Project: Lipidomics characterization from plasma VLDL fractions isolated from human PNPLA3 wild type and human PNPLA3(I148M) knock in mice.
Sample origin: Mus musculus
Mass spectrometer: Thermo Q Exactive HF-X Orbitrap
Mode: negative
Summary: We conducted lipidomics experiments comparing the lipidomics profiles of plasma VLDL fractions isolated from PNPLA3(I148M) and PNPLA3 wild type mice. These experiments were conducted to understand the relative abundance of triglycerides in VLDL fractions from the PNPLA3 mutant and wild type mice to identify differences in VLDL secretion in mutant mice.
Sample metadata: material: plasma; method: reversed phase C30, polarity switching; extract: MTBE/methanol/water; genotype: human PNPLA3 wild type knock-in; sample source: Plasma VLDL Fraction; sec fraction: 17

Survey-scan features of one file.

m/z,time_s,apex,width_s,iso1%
413.091,907,7.9e4,13,-
315.082,908,7.1e4,9,-
203.060,908,6.7e4,16,-
509.495,908,6.5e4,7,-
249.964,909,1.5e5,19,-
399.960,909,7.6e4,16,-
224.952,910,1.5e5,4,-
358.087,910,8.1e4,20,-
466.945,910,7.8e4,6,-
230.041,910,7.2e4,13,-
425.401,911,1.1e5,120,-
290.120,911,8.7e4,26,-
539.505,911,7.9e4,26,-
583.530,911,7.2e4,47,-
237.076,912,9.9e4,41,-
285.909,912,9.4e4,13,-
455.411,912,8.5e4,22,-
372.127,912,8.2e4,14,-
355.087,912,7.1e4,9,-
495.479,912,7.0e4,17,-
342.054,912,7.0e4,11,-
528.470,912,5.4e4,5,-
500.907,913,7.8e4,27,-
224.954,914,1.4e5,4,-
248.828,914,9.9e4,22,-
249.120,914,7.5e4,11,-
349.875,914,6.2e4,6,-
362.942,914,5.9e4,10,-
455.152,916,8.3e4,12,-
301.115,916,6.6e4,10,-
467.949,916,6.3e4,14,-
731.623,917,8.3e4,19,-
325.185,918,1.1e5,137,-
840.946,918,9.2e4,25,-
610.843,918,8.9e4,21,-
358.087,918,6.3e4,8,-
386.130,918,6.2e4,11,-
300.082,919,9.0e4,17,-
507.208,919,8.0e4,8,-
509.495,919,7.6e4,14,-
